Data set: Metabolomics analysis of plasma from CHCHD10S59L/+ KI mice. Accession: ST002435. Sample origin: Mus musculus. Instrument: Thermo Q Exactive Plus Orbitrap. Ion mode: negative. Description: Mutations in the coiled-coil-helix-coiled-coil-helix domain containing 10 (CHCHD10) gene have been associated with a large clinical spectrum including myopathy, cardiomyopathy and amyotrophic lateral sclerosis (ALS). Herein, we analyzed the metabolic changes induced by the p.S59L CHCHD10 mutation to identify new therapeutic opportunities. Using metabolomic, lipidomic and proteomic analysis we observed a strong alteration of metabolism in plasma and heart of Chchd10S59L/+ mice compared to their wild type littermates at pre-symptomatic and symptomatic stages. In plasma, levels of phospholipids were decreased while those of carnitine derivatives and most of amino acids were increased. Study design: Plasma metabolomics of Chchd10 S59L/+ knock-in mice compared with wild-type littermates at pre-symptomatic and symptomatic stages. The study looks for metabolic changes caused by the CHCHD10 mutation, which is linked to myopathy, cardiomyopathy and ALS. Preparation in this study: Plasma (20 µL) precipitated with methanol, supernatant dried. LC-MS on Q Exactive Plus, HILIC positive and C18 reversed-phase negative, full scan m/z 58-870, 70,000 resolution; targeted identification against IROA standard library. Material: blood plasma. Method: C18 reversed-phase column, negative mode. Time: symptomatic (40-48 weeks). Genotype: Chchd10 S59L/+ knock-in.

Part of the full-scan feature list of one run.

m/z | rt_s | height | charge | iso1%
352.854 | 195 | 5.1e5 | - | -
118.926 | 195 | 2.8e5 | - | -
118.926 | 198 | 3.1e5 | - | -
118.926 | 199 | 2.7e5 | - | -
147.044 | 202 | 3.1e5 | - | -
324.914 | 202 | 3.8e5 | - | -
136.891 | 202 | 3.1e5 | - | -
99.925 | 202 | 5.6e5 | - | -
318.010 | 202 | 2.6e5 | - | -
61.987 | 202 | 2.5e5 | - | -
474.074 | 203 | 3.7e5 | 1 | 22
299.936 | 203 | 4.0e5 | 1 | 14
355.000 | 203 | 2.8e5 | 1 | 16
256.105 | 203 | 1.8e5 | - | -
298.966 | 203 | 1.8e5 | - | -
353.021 | 203 | 1.7e5 | 1 | 20
360.957 | 203 | 1.7e5 | - | -
308.995 | 203 | 1.1e6 | 1 | 7
428.068 | 203 | 4.3e5 | 1 | 27
326.911 | 203 | 3.7e5 | 1 | 11
297.939 | 203 | 3.4e5 | 1 | 11
288.937 | 203 | 2.7e5 | - | -
248.033 | 203 | 2.3e5 | - | -
232.059 | 204 | 6.8e5 | 1 | 11
147.044 | 204 | 3.8e5 | 1 | 9
294.030 | 204 | 3.1e5 | 1 | 15
123.901 | 204 | 2.3e5 | - | -
312.003 | 204 | 1.9e5 | - | -
342.992 | 204 | 1.8e5 | - | -
142.050 | 204 | 1.8e5 | - | -
370.128 | 204 | 2.6e5 | 1 | 16
144.922 | 205 | 6.5e5 | - | -
147.044 | 206 | 2.2e5 | - | -
61.987 | 206 | 2.4e5 | - | -
147.065 | 207 | 2.3e5 | - | -
118.926 | 207 | 2.8e5 | - | -
118.926 | 212 | 2.9e5 | - | -
103.039 | 213 | 3.4e5 | - | -
118.926 | 214 | 2.4e5 | - | -
118.926 | 218 | 2.7e5 | - | -
227.894 | 226 | 2.1e5 | - | -
170.941 | 228 | 1.8e5 | - | -
61.987 | 229 | 2.6e5 | - | -
245.114 | 229 | 3.5e5 | - | -
118.926 | 229 | 2.4e5 | - | -
118.926 | 232 | 2.6e5 | - | -
163.941 | 235 | 2.3e5 | - | -
117.055 | 236 | 3.9e5 | 1 | 7
142.050 | 236 | 3.5e5 | 1 | 10
113.023 | 236 | 2.4e5 | - | -
118.926 | 237 | 2.3e5 | - | -
205.935 | 241 | 2.1e5 | - | -
198.936 | 241 | 8.8e5 | - | -
118.926 | 244 | 2.6e5 | - | -
144.066 | 248 | 3.8e5 | 1 | 9
118.926 | 253 | 2.5e5 | - | -
118.926 | 255 | 2.5e5 | - | -
235.072 | 257 | 1.7e5 | 1 | 12
118.926 | 261 | 2.4e5 | - | -
179.936 | 264 | 2.6e5 | - | -
118.926 | 264 | 2.6e5 | - | -
118.926 | 266 | 2.4e5 | - | -
118.926 | 267 | 2.4e5 | - | -
161.849 | 267 | 1.9e5 | - | -
205.839 | 268 | 9.1e5 | - | -
202.025 | 268 | 1.9e5 | - | -
212.054 | 268 | 8.2e5 | 1 | 9
304.909 | 268 | 5.2e5 | 1 | 8
274.025 | 268 | 2.5e5 | - | -
314.938 | 268 | 2.4e5 | 1 | 12
307.000 | 268 | 2.2e5 | - | -
334.995 | 268 | 2.0e5 | 1 | 15
100.076 | 268 | 2.0e5 | - | -
74.023 | 269 | 8.3e5 | 1 | 3
288.990 | 269 | 7.9e5 | 1 | 8
118.926 | 269 | 2.8e5 | - | -
260.994 | 269 | 2.4e5 | 1 | 13
243.992 | 269 | 2.4e5 | - | -
209.833 | 270 | 2.8e5 | - | -
207.836 | 270 | 8.8e5 | - | -
99.925 | 270 | 4.7e5 | - | -
285.910 | 273 | 2.3e5 | - | -
113.925 | 273 | 1.9e5 | - | -
118.926 | 274 | 2.5e5 | - | -
219.845 | 274 | 1.8e5 | - | -
308.099 | 274 | 2.2e5 | - | -
118.926 | 276 | 2.4e5 | - | -
217.865 | 277 | 4.9e5 | - | -
118.926 | 277 | 2.7e5 | - | -
113.925 | 277 | 2.1e5 | - | -
118.926 | 279 | 2.6e5 | - | -
215.868 | 281 | 7.4e5 | - | -
122.893 | 282 | 4.2e5 | - | -
118.926 | 282 | 2.7e5 | - | -
261.978 | 284 | 1.9e5 | - | -
117.055 | 285 | 7.1e5 | 1 | 7
118.926 | 287 | 2.6e5 | - | -
113.925 | 287 | 2.2e5 | - | -
113.925 | 289 | 2.2e5 | - | -
118.926 | 290 | 2.4e5 | - | -
